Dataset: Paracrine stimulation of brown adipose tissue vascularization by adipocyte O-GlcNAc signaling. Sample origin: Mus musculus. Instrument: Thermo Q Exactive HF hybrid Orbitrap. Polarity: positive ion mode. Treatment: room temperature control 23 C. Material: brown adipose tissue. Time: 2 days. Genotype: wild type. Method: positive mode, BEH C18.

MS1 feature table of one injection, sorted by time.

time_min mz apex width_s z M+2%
3.88 287.184 4.1e5 3 2 -
3.89 172.007 1.7e6 3 1 4
3.89 193.988 3.5e5 3 - -
3.90 252.123 1.3e6 3 1 -
3.90 91.039 1.1e6 41 - -
3.90 261.153 4.5e5 3 - -
3.91 358.197 4.4e5 4 1 -
3.92 116.986 1.3e6 22 - -
3.93 73.065 2.6e6 7 - -
3.93 163.966 4.3e5 163 - -
3.94 292.196 6.8e5 4 1 -
3.95 84.960 2.8e6 26 - -
3.95 125.986 3.6e5 5 - -
3.96 118.968 5.9e5 356 - -
3.96 378.166 3.1e5 3 - -
3.97 141.959 4.7e6 2 - -
3.98 73.065 2.8e6 11 - -
3.98 288.171 7.6e5 4 1 -
3.99 192.106 3.0e5 4 - -
4.03 141.959 4.7e6 3 - -
4.03 125.986 3.5e5 5 - -
4.04 172.977 3.3e6 15 - -
4.05 141.959 4.7e6 5 - -
4.05 160.133 4.8e5 4 - -
4.06 84.960 2.8e6 8 - -
4.06 149.961 2.8e6 15 - -
4.06 98.984 9.4e5 100 - -
4.06 119.951 5.1e5 230 - -
4.06 164.977 3.1e5 206 - -
4.07 118.086 3.1e6 13 - -
4.08 159.969 1.4e6 43 - -
4.08 235.181 6.3e5 4 1 -
4.09 132.958 2.0e6 10 - -
4.09 116.986 1.4e6 8 - -
4.09 252.123 1.0e6 3 1 -
4.09 261.153 3.4e5 3 - -
4.10 181.987 2.4e6 40 1 -
4.11 141.959 4.7e6 4 - -
4.11 228.134 5.2e5 3 - -
4.12 113.964 1.6e6 36 - -
4.12 116.972 1.4e6 44 - -
4.12 320.160 7.5e5 4 1 -
4.13 572.814 3.6e5 3 2 -
4.13 344.228 3.1e5 4 1 -
4.14 84.960 2.8e6 5 - -
4.14 435.188 3.5e5 5 1 -
4.14 245.186 3.1e5 4 - -
4.16 73.065 2.8e6 4 - -
4.17 116.986 1.5e6 6 - -
4.18 228.134 1.4e6 3 1 -
4.18 245.096 3.1e5 2 - -
4.19 211.144 9.8e5 4 1 -
4.22 73.065 3.0e6 6 - -
4.22 118.086 3.0e6 4 - -
4.22 132.958 2.2e6 5 - -
4.22 143.959 2.0e6 9 - -
4.22 87.081 1.7e6 19 - -
4.23 161.970 1.0e6 238 - -
4.25 141.959 4.7e6 7 - -
4.25 172.977 2.9e6 8 - -
4.25 149.961 2.5e6 19 - -
4.25 194.081 1.0e6 3 1 -
4.28 149.024 2.7e6 4 - -
4.29 113.096 2.3e6 5 1 -
4.29 135.044 1.6e6 4 1 -
4.29 153.089 1.1e6 5 1 -
4.30 95.086 5.7e5 7 1 -
4.30 133.966 4.5e5 228 - -
4.31 176.128 7.6e5 8 1 -
4.32 143.959 2.1e6 4 - -
4.34 73.065 2.9e6 4 - -
4.34 125.986 3.8e5 17 - -
4.35 377.146 3.7e6 2 1 -
4.35 118.086 3.0e6 7 - -
4.35 132.958 2.2e6 8 - -
4.35 91.039 1.3e6 25 - -
4.37 167.034 8.9e5 10 1 -
4.37 189.016 7.1e5 10 1 -
4.37 388.254 3.3e5 4 - -
4.38 165.089 8.0e5 2 - -
4.38 143.107 6.2e5 3 - -
4.38 770.734 3.2e5 3 - -
4.38 125.096 3.0e5 3 - -
4.39 141.959 4.5e6 5 - -
4.40 262.119 9.9e5 3 1 -
4.40 245.186 6.1e5 4 1 -
4.40 271.149 3.4e5 3 - -
4.41 245.129 8.1e5 3 1 -
4.41 332.589 3.4e5 13 2 -
4.42 116.986 1.6e6 4 - -
4.43 497.211 3.2e5 3 2 -
4.45 73.065 2.9e6 5 - -
4.45 118.086 2.9e6 4 - -
4.45 109.101 3.6e5 3 - -
4.46 141.959 4.5e6 5 - -
4.46 132.958 2.3e6 10 - -
4.46 91.039 1.4e6 17 - -
4.46 125.039 8.8e5 273 - -
4.46 134.997 4.2e5 75 - -
4.48 141.089 4.5e5 3 - -
